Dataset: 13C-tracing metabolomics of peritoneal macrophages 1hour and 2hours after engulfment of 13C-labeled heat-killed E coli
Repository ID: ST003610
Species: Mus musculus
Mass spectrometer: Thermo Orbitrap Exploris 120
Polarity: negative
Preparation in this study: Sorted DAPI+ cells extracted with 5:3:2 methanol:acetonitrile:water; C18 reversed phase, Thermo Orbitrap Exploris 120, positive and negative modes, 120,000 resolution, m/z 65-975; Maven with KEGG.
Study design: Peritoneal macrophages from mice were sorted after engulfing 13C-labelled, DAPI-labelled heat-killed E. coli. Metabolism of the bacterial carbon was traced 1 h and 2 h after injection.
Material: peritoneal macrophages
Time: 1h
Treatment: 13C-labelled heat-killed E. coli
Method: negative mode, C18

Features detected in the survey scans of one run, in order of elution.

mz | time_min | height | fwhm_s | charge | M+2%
84.991 | 0.18 | 7.4e4 | 2 | - | -
134.895 | 0.18 | 4.5e5 | 4 | - | -
80.917 | 0.19 | 3.8e5 | 5 | - | -
98.025 | 0.19 | 8.3e4 | 5 | - | -
161.894 | 0.19 | 1.1e5 | 4 | - | -
127.001 | 0.20 | 3.7e5 | 11 | - | -
83.025 | 0.20 | 2.3e5 | 3 | - | -
136.892 | 0.22 | 1.4e5 | 3 | - | -
112.986 | 0.22 | 4.1e5 | 7 | - | -
194.906 | 0.22 | 3.0e5 | 12 | - | -
101.024 | 0.22 | 1.5e5 | 3 | - | -
134.895 | 0.23 | 4.3e5 | 3 | - | -
136.892 | 0.23 | 1.4e5 | 2 | - | -
93.021 | 0.23 | 1.0e5 | 7 | - | -
78.919 | 0.24 | 3.6e5 | 9 | - | -
141.017 | 0.24 | 3.9e5 | 4 | - | -
83.025 | 0.24 | 2.3e5 | 1 | - | -
162.893 | 0.27 | 2.7e5 | 12 | - | -
188.972 | 0.27 | 1.7e5 | 6 | - | -
117.929 | 0.27 | 1.7e5 | 1 | - | -
164.896 | 0.27 | 1.1e5 | 2 | - | -
158.893 | 0.28 | 9.6e4 | 2 | - | -
126.965 | 0.29 | 4.2e5 | 6 | - | -
75.009 | 0.30 | 1.2e5 | 3 | - | -
68.014 | 0.30 | 1.1e5 | 5 | - | -
141.017 | 0.30 | 3.9e5 | 3 | - | -
234.976 | 0.30 | 3.6e5 | 18 | - | -
164.896 | 0.30 | 1.0e5 | 2 | - | -
201.026 | 0.30 | 6.4e4 | 6 | - | -
156.895 | 0.30 | 1.5e5 | 3 | - | -
117.929 | 0.31 | 1.7e5 | 1 | - | -
127.001 | 0.31 | 3.6e5 | 3 | - | -
201.025 | 0.31 | 6.9e4 | 2 | - | -
147.959 | 0.31 | 6.6e4 | 11 | - | -
158.893 | 0.32 | 9.6e4 | 3 | - | -
127.001 | 0.33 | 3.7e5 | 1 | - | -
68.014 | 0.33 | 1.0e5 | 3 | - | -
93.021 | 0.33 | 9.7e4 | 5 | - | -
103.040 | 0.34 | 2.8e5 | 12 | - | -
174.970 | 0.34 | 6.9e4 | 24 | - | -
141.017 | 0.34 | 4.1e5 | 2 | - | -
134.895 | 0.35 | 4.6e5 | 2 | - | -
94.981 | 0.35 | 7.4e4 | 26 | - | -
96.960 | 0.35 | 6.2e4 | 5 | - | -
201.026 | 0.35 | 5.9e4 | 2 | - | -
135.895 | 0.35 | 5.7e4 | 16 | - | -
101.024 | 0.36 | 1.5e5 | 8 | - | -
156.895 | 0.36 | 1.5e5 | 2 | - | -
114.934 | 0.36 | 8.2e4 | 27 | - | -
80.002 | 0.36 | 7.1e4 | 3 | - | -
83.025 | 0.37 | 2.2e5 | 9 | - | -
75.009 | 0.37 | 1.2e5 | 5 | - | -
68.014 | 0.37 | 1.0e5 | 3 | - | -
158.893 | 0.37 | 9.0e4 | 2 | - | -
134.895 | 0.37 | 4.8e5 | 4 | - | -
141.017 | 0.37 | 3.7e5 | 2 | - | -
127.001 | 0.37 | 3.7e5 | 1 | - | -
194.906 | 0.38 | 3.2e5 | 3 | - | -
93.021 | 0.38 | 1.0e5 | 5 | - | -
102.957 | 0.38 | 8.3e4 | 17 | - | -
164.896 | 0.38 | 1.0e5 | 6 | - | -
127.001 | 0.39 | 3.5e5 | 1 | - | -
158.893 | 0.39 | 9.4e4 | 4 | - | -
194.906 | 0.40 | 3.1e5 | 4 | - | -
126.965 | 0.40 | 4.1e5 | 2 | - | -
188.972 | 0.41 | 1.6e5 | 5 | - | -
156.895 | 0.41 | 1.5e5 | 5 | - | -
127.001 | 0.42 | 3.5e5 | 2 | - | -
134.895 | 0.42 | 3.4e5 | 1 | - | -
98.025 | 0.42 | 8.3e4 | 4 | - | -
141.017 | 0.42 | 3.9e5 | 3 | - | -
84.991 | 0.42 | 7.6e4 | 18 | - | -
201.026 | 0.42 | 6.6e4 | 7 | - | -
126.965 | 0.43 | 4.2e5 | 2 | - | -
117.929 | 0.44 | 1.8e5 | 9 | - | -
127.001 | 0.45 | 3.6e5 | 1 | - | -
126.965 | 0.45 | 4.2e5 | 1 | - | -
132.923 | 0.46 | 9.2e4 | 3 | - | -
141.017 | 0.47 | 3.6e5 | 2 | - | -
98.025 | 0.47 | 7.5e4 | 1 | - | -
127.001 | 0.47 | 3.4e5 | 1 | - | -
194.906 | 0.47 | 3.3e5 | 1 | - | -
158.893 | 0.47 | 8.8e4 | 3 | - | -
141.017 | 0.48 | 3.7e5 | 1 | - | -
132.924 | 0.48 | 8.2e4 | 2 | - | -
134.895 | 0.49 | 3.9e5 | 1 | - | -
141.017 | 0.49 | 3.7e5 | 1 | - | -
194.906 | 0.50 | 3.6e5 | 1 | - | -
202.987 | 0.50 | 3.0e5 | 3 | - | -
188.972 | 0.50 | 1.9e5 | 3 | - | -
162.893 | 0.50 | 2.8e5 | 8 | - | -
216.854 | 0.50 | 1.6e5 | 1 | - | -
99.926 | 0.50 | 1.2e5 | 1 | - | -
68.014 | 0.50 | 1.1e5 | 2 | - | -
144.916 | 0.50 | 9.2e4 | 1 | - | -
368.985 | 0.51 | 5.5e5 | 1 | - | -
318.512 | 0.51 | 4.5e5 | 1 | - | -
370.980 | 0.51 | 2.2e5 | 1 | - | -
319.014 | 0.51 | 6.2e4 | 1 | - | -
173.996 | 0.51 | 5.9e5 | 2 | - | -
697.008 | 0.51 | 5.7e5 | 1 | - | -
675.040 | 0.51 | 3.9e5 | 2 | - | -
693.013 | 0.51 | 3.5e5 | 1 | - | -
343.008 | 0.51 | 2.7e5 | 2 | - | -
121.030 | 0.51 | 9.4e4 | 9 | - | -
71.011 | 0.52 | 2.2e5 | 2 | - | -
156.895 | 0.52 | 1.8e5 | 4 | - | -
75.009 | 0.52 | 1.7e5 | 8 | - | -
681.033 | 0.52 | 1.1e5 | 2 | - | -
145.540 | 0.52 | 6.0e5 | 2 | - | -
165.013 | 0.52 | 5.8e5 | 2 | - | -
931.185 | 0.52 | 5.2e5 | 1 | 1 | 52
103.040 | 0.52 | 2.9e5 | 10 | - | -
289.068 | 0.52 | 2.8e5 | 3 | - | -
143.083 | 0.52 | 2.7e5 | 2 | - | -
215.067 | 0.52 | 2.2e5 | 1 | - | -
625.114 | 0.52 | 2.2e5 | 2 | - | -
203.104 | 0.52 | 1.6e5 | 3 | - | -
66.010 | 0.52 | 1.4e5 | 17 | - | -
393.014 | 0.52 | 1.2e5 | 2 | - | -
114.056 | 0.52 | 1.1e5 | 1 | - | -
126.965 | 0.52 | 6.4e5 | 12 | - | -
187.072 | 0.52 | 4.3e5 | 1 | - | -
164.510 | 0.52 | 4.2e5 | 2 | - | -
69.014 | 0.52 | 4.0e5 | 2 | - | -
158.939 | 0.52 | 3.7e5 | 2 | - | -
157.098 | 0.52 | 3.5e5 | 2 | - | -
159.114 | 0.52 | 2.4e5 | 2 | - | -
969.131 | 0.52 | 2.3e5 | 2 | - | -
681.050 | 0.52 | 1.6e5 | 3 | - | -
88.040 | 0.52 | 1.6e5 | 2 | - | -
505.988 | 0.52 | 1.3e5 | 4 | - | -
160.038 | 0.52 | 1.3e5 | 11 | - | -
112.999 | 0.52 | 1.1e5 | 6 | - | -
353.010 | 0.52 | 1.0e5 | 3 | - | -
201.088 | 0.53 | 5.8e5 | 2 | - | -
284.033 | 0.53 | 4.8e5 | 2 | - | -
120.032 | 0.53 | 4.5e5 | 58 | - | -
338.989 | 0.53 | 2.7e5 | 4 | - | -
72.770 | 0.53 | 2.5e5 | 2 | - | -
88.040 | 0.53 | 2.1e5 | 2 | - | -
721.068 | 0.53 | 2.1e5 | 3 | - | -
204.051 | 0.53 | 2.1e5 | 2 | - | -
305.571 | 0.53 | 1.9e5 | 3 | - | -
82.258 | 0.53 | 1.5e5 | 3 | - | -
73.022 | 0.53 | 1.4e5 | 2 | - | -
168.007 | 0.53 | 1.2e5 | 2 | - | -
228.990 | 0.53 | 1.0e5 | 4 | - | -
494.049 | 0.53 | 5.1e5 | 2 | - | -
503.036 | 0.53 | 3.2e5 | 2 | 2 | -
330.028 | 0.53 | 2.7e5 | 3 | - | -
93.021 | 0.53 | 2.6e5 | 3 | - | -
165.010 | 0.53 | 2.4e5 | 2 | - | -
356.993 | 0.53 | 2.3e5 | 2 | - | -
123.545 | 0.53 | 1.3e5 | 3 | - | -
351.012 | 0.54 | 6.7e5 | 3 | 1 | -
606.074 | 0.54 | 4.1e5 | 2 | - | -
459.066 | 0.54 | 3.4e5 | 2 | - | -
354.994 | 0.54 | 3.3e5 | 2 | - | -
111.009 | 0.54 | 3.0e5 | 2 | - | -
674.032 | 0.54 | 2.1e5 | 2 | - | -
314.069 | 0.54 | 1.6e5 | 3 | - | -
115.040 | 0.54 | 1.2e5 | 24 | - | -
302.534 | 0.54 | 1.1e5 | 2 | - | -
305.069 | 0.54 | 5.8e5 | 2 | - | -
402.995 | 0.54 | 4.3e5 | 3 | - | -
611.145 | 0.54 | 2.5e5 | 3 | - | -
565.048 | 0.54 | 2.3e5 | 2 | - | -
551.113 | 0.54 | 2.3e5 | 1 | - | -
935.186 | 0.54 | 2.2e5 | 2 | - | -
378.019 | 0.55 | 3.9e5 | 1 | - | -
157.022 | 0.55 | 1.3e5 | 2 | - | -
134.894 | 0.55 | 4.0e5 | 2 | - | -
83.025 | 0.55 | 3.2e5 | 1 | - | -
737.071 | 0.55 | 2.9e5 | 1 | - | -
68.014 | 0.55 | 2.5e5 | 1 | - | -
442.017 | 0.55 | 2.5e5 | 3 | - | -
817.075 | 0.55 | 2.2e5 | 1 | - | -
741.067 | 0.55 | 1.0e5 | 1 | - | -
411.042 | 0.56 | 4.6e5 | 1 | - | -
757.045 | 0.56 | 2.1e5 | 2 | - | -
431.000 | 0.56 | 1.3e5 | 1 | - | -
156.524 | 0.56 | 9.0e4 | 1 | - | -
720.938 | 0.56 | 5.6e5 | 1 | - | -
509.007 | 0.56 | 3.6e5 | 2 | - | -
157.863 | 0.56 | 2.8e5 | 2 | - | -
606.984 | 0.56 | 2.6e5 | 2 | - | -
509.019 | 0.56 | 2.5e5 | 1 | - | -
356.999 | 0.56 | 2.4e5 | 2 | - | -
546.966 | 0.56 | 1.5e5 | 2 | - | -
98.967 | 0.56 | 1.2e5 | 2 | - | -
229.012 | 0.57 | 4.7e5 | 3 | - | -
442.980 | 0.57 | 3.2e5 | 2 | - | -
441.972 | 0.57 | 3.0e5 | 2 | - | -
190.036 | 0.57 | 2.5e5 | 2 | - | -
487.037 | 0.57 | 2.0e5 | 2 | - | -
204.051 | 0.57 | 1.8e5 | 2 | - | -
282.963 | 0.57 | 1.8e5 | 1 | - | -
114.020 | 0.57 | 9.6e4 | 2 | - | -
168.991 | 0.57 | 6.2e5 | 2 | - | -
446.975 | 0.57 | 5.7e5 | 3 | 1 | -
640.934 | 0.57 | 5.5e5 | 2 | 1 | 42
266.968 | 0.57 | 4.5e5 | 2 | - | -
445.977 | 0.57 | 3.9e5 | 2 | 1 | 33
510.859 | 0.57 | 2.9e5 | 2 | - | -
412.870 | 0.57 | 2.7e5 | 2 | - | -
488.985 | 0.57 | 2.6e5 | 2 | - | -
640.140 | 0.57 | 2.1e5 | 2 | - | -
722.779 | 0.57 | 1.7e5 | 1 | - | -
291.105 | 0.57 | 1.7e5 | 2 | - | -
429.012 | 0.57 | 1.5e5 | 2 | - | -
326.989 | 0.57 | 1.5e5 | 2 | - | -
510.847 | 0.57 | 1.3e5 | 1 | - | -
637.926 | 0.57 | 1.3e5 | 1 | - | -
180.900 | 0.57 | 1.2e5 | 2 | - | -
264.952 | 0.57 | 6.9e4 | 1 | - | -
428.847 | 0.57 | 5.3e5 | 2 | - | -
178.940 | 0.57 | 4.8e5 | 2 | - | -
426.022 | 0.57 | 4.4e5 | 3 | - | -
330.871 | 0.57 | 3.2e5 | 2 | - | -
488.877 | 0.57 | 3.2e5 | 2 | - | -
161.046 | 0.57 | 1.7e5 | 2 | - | -
112.015 | 0.57 | 1.1e5 | 2 | - | -
201.071 | 0.57 | 1.0e5 | 2 | - | -
324.094 | 0.58 | 4.4e5 | 2 | - | -
166.975 | 0.58 | 2.6e5 | 2 | - | -
268.870 | 0.58 | 2.4e5 | 2 | - | -
558.065 | 0.58 | 4.8e5 | 3 | 1 | -
237.989 | 0.58 | 3.6e5 | 1 | - | -
88.988 | 0.58 | 3.1e5 | 2 | - | -
294.928 | 0.58 | 2.7e5 | 2 | - | -
147.030 | 0.58 | 2.6e5 | 2 | - | -
206.870 | 0.58 | 2.4e5 | 1 | - | -
129.019 | 0.58 | 2.2e5 | 2 | - | -
172.832 | 0.58 | 2.2e5 | 1 | - | -
215.869 | 0.58 | 1.9e5 | 2 | - | -
151.874 | 0.58 | 1.4e5 | 2 | - | -
80.963 | 0.58 | 1.3e5 | 2 | - | -
175.947 | 0.58 | 1.0e5 | 1 | - | -
142.975 | 0.58 | 9.9e4 | 2 | - | -
364.944 | 0.58 | 9.8e4 | 2 | - | -
80.917 | 0.59 | 6.5e5 | 17 | - | -
179.892 | 0.59 | 4.8e5 | 2 | - | -
162.839 | 0.59 | 4.7e5 | 1 | - | -
379.972 | 0.59 | 4.1e5 | 2 | - | -
254.913 | 0.59 | 4.0e5 | 1 | - | -
80.975 | 0.59 | 3.9e5 | 2 | - | -
160.842 | 0.59 | 3.7e5 | 1 | - | -
197.895 | 0.59 | 3.4e5 | 2 | - | -
322.045 | 0.59 | 3.3e5 | 1 | - | -
173.009 | 0.59 | 2.8e5 | 5 | - | -
165.040 | 0.59 | 2.8e5 | 1 | - | -
477.949 | 0.59 | 2.6e5 | 2 | - | -
178.894 | 0.59 | 2.5e5 | 1 | - | -
115.004 | 0.59 | 2.3e5 | 2 | - | -
99.926 | 0.59 | 2.3e5 | 2 | - | -
172.843 | 0.59 | 1.9e5 | 1 | - | -
202.082 | 0.59 | 1.2e5 | 3 | - | -
368.985 | 0.59 | 6.4e5 | 1 | - | -
300.040 | 0.59 | 4.4e5 | 1 | - | -
137.892 | 0.59 | 3.2e5 | 1 | - | -
68.996 | 0.59 | 2.5e5 | 2 | - | -
80.002 | 0.59 | 1.3e5 | 2 | - | -
72.993 | 0.59 | 1.2e5 | 3 | - | -
382.880 | 0.60 | 6.7e5 | 1 | - | -
302.856 | 0.60 | 6.5e5 | 1 | - | -
220.871 | 0.60 | 5.3e5 | 1 | - | -
232.890 | 0.60 | 5.1e5 | 1 | - | -
230.900 | 0.60 | 3.3e5 | 1 | - | -
316.872 | 0.60 | 3.1e5 | 1 | - | -
236.931 | 0.60 | 2.6e5 | 1 | - | -
474.912 | 0.61 | 6.7e5 | 2 | - | -
490.925 | 0.61 | 6.6e5 | 2 | - | -
340.916 | 0.61 | 6.6e5 | 1 | - | -
326.901 | 0.61 | 5.6e5 | 1 | - | -
312.903 | 0.61 | 5.1e5 | 2 | - | -
181.966 | 0.61 | 4.9e5 | 1 | - | -
422.920 | 0.61 | 4.6e5 | 2 | - | -
228.903 | 0.61 | 4.6e5 | 1 | - | -
476.909 | 0.61 | 4.4e5 | 1 | - | -
586.944 | 0.61 | 4.2e5 | 2 | - | -
630.887 | 0.61 | 3.9e5 | 1 | - | -
480.896 | 0.61 | 3.9e5 | 1 | - | -
238.932 | 0.61 | 3.7e5 | 2 | - | -
186.957 | 0.61 | 3.4e5 | 2 | - | -
562.899 | 0.61 | 3.2e5 | 1 | - | -
378.893 | 0.61 | 3.0e5 | 1 | - | -
476.892 | 0.61 | 2.6e5 | 2 | - | -
328.916 | 0.61 | 2.5e5 | 1 | - | -
644.902 | 0.61 | 2.3e5 | 1 | - | -
688.845 | 0.61 | 2.2e5 | 1 | - | -
544.896 | 0.61 | 1.5e5 | 1 | - | -
359.998 | 0.61 | 6.8e5 | 6 | - | -
556.915 | 0.61 | 6.7e5 | 2 | - | -
652.934 | 0.61 | 6.5e5 | 2 | - | -
484.941 | 0.61 | 6.3e5 | 3 | - | -
246.960 | 0.61 | 6.3e5 | 3 | - | -
584.947 | 0.61 | 6.1e5 | 2 | - | -
504.940 | 0.61 | 5.3e5 | 2 | - | -
336.930 | 0.61 | 5.0e5 | 4 | - | -
254.944 | 0.61 | 5.0e5 | 2 | - | -
666.950 | 0.61 | 4.7e5 | 1 | - | -
408.904 | 0.61 | 4.4e5 | 2 | - | -
191.995 | 0.61 | 4.3e5 | 2 | - | -
558.912 | 0.61 | 3.9e5 | 2 | - | -
200.955 | 0.61 | 3.6e5 | 2 | - | -
490.907 | 0.61 | 3.6e5 | 1 | - | -
628.889 | 0.61 | 3.6e5 | 2 | - | -
640.915 | 0.61 | 3.6e5 | 2 | - | -
504.923 | 0.61 | 3.5e5 | 2 | - | -
200.973 | 0.61 | 3.1e5 | 2 | - | -
720.922 | 0.61 | 3.1e5 | 2 | - | -
170.944 | 0.61 | 2.9e5 | 2 | - | -
582.939 | 0.61 | 2.9e5 | 2 | - | -
595.979 | 0.61 | 2.7e5 | 4 | - | -
394.888 | 0.61 | 2.7e5 | 1 | - | -
460.897 | 0.61 | 2.6e5 | 1 | - | -
232.944 | 0.61 | 2.4e5 | 3 | - | -
404.935 | 0.61 | 2.4e5 | 4 | - | -
736.934 | 0.61 | 2.4e5 | 2 | - | -
624.902 | 0.61 | 2.2e5 | 2 | - | -
542.900 | 0.61 | 2.1e5 | 2 | - | -
462.893 | 0.61 | 2.0e5 | 1 | - | -
568.941 | 0.61 | 2.0e5 | 4 | - | -
696.877 | 0.61 | 1.9e5 | 2 | - | -
504.902 | 0.61 | 1.8e5 | 2 | - | -
794.893 | 0.61 | 1.8e5 | 1 | - | -
492.904 | 0.61 | 1.8e5 | 2 | - | -
342.913 | 0.61 | 1.7e5 | 2 | - | -
486.920 | 0.61 | 1.5e5 | 3 | - | -
566.944 | 0.61 | 6.0e5 | 4 | - | -
596.972 | 0.61 | 5.7e5 | 2 | - | -
514.951 | 0.61 | 4.7e5 | 4 | - | -
528.967 | 0.61 | 4.5e5 | 2 | - | -
129.006 | 0.61 | 3.5e5 | 7 | - | -
596.955 | 0.61 | 3.3e5 | 3 | - | -
710.892 | 0.61 | 2.9e5 | 1 | - | -
460.959 | 0.61 | 2.7e5 | 3 | - | -
101.024 | 0.61 | 2.4e5 | 9 | - | -
470.925 | 0.61 | 2.3e5 | 2 | - | -
322.932 | 0.61 | 2.3e5 | 3 | - | -
364.940 | 0.61 | 2.3e5 | 4 | - | -
424.917 | 0.61 | 2.3e5 | 2 | - | -
748.953 | 0.61 | 2.3e5 | 2 | - | -
792.895 | 0.61 | 2.2e5 | 2 | - | -
572.910 | 0.61 | 2.2e5 | 2 | - | -
668.947 | 0.61 | 2.0e5 | 2 | - | -
75.009 | 0.61 | 1.9e5 | 4 | - | -
186.939 | 0.61 | 1.8e5 | 4 | - | -
652.851 | 0.61 | 1.6e5 | 1 | - | -
71.014 | 0.61 | 1.5e5 | 2 | - | -
572.889 | 0.61 | 1.2e5 | 2 | - | -
446.964 | 0.62 | 5.5e5 | 3 | - | -
418.933 | 0.62 | 5.1e5 | 3 | - | -
277.995 | 0.62 | 4.1e5 | 6 | - | -
217.030 | 0.62 | 3.8e5 | 1 | - | -
686.924 | 0.62 | 3.6e5 | 5 | - | -
446.943 | 0.62 | 2.9e5 | 3 | - | -
427.986 | 0.62 | 2.9e5 | 3 | - | -
126.998 | 0.62 | 2.8e5 | 2 | - | -
772.997 | 0.62 | 2.8e5 | 3 | - | -
87.009 | 0.62 | 2.7e5 | 4 | - | -
816.940 | 0.62 | 2.0e5 | 2 | - | -
514.931 | 0.62 | 2.0e5 | 4 | - | -
552.928 | 0.62 | 1.9e5 | 5 | - | -
404.917 | 0.62 | 1.9e5 | 3 | - | -
760.978 | 0.62 | 1.6e5 | 3 | - | -
284.916 | 0.62 | 1.4e5 | 5 | - | -
678.892 | 0.62 | 1.3e5 | 3 | - | -
690.994 | 0.62 | 6.2e5 | 3 | - | -
388.984 | 0.62 | 6.1e5 | 6 | - | -
485.003 | 0.62 | 5.6e5 | 2 | - | -
678.975 | 0.62 | 3.9e5 | 2 | - | -
734.937 | 0.62 | 3.8e5 | 2 | - | -
744.966 | 0.62 | 3.5e5 | 4 | - | -
456.972 | 0.62 | 3.4e5 | 6 | - | -
610.950 | 0.62 | 3.1e5 | 3 | - | -
306.981 | 0.62 | 3.0e5 | 6 | - | -
542.962 | 0.62 | 2.9e5 | 2 | - | -
797.042 | 0.62 | 2.9e5 | 2 | - | -
700.940 | 0.62 | 2.8e5 | 4 | - | -
610.970 | 0.62 | 2.8e5 | 2 | - | -
664.959 | 0.62 | 2.6e5 | 3 | - | -
840.984 | 0.62 | 2.4e5 | 2 | - | -
378.956 | 0.62 | 2.4e5 | 2 | - | -
676.896 | 0.62 | 2.3e5 | 3 | - | -
624.965 | 0.62 | 2.3e5 | 2 | - | -
826.969 | 0.62 | 1.8e5 | 3 | - | -
678.937 | 0.62 | 1.6e5 | 2 | - | -
448.940 | 0.62 | 1.6e5 | 2 | - | -
836.914 | 0.62 | 1.6e5 | 4 | - | -
668.908 | 0.62 | 1.5e5 | 1 | - | -
612.947 | 0.62 | 1.5e5 | 1 | - | -
670.906 | 0.62 | 1.5e5 | 2 | - | -
812.953 | 0.62 | 1.4e5 | 4 | - | -
908.971 | 0.62 | 1.3e5 | 2 | - | -
716.934 | 0.62 | 1.2e5 | 3 | - | -
879.044 | 0.62 | 1.1e5 | 2 | - | -
366.919 | 0.62 | 8.9e4 | 2 | - | -
470.988 | 0.63 | 6.3e5 | 6 | - | -
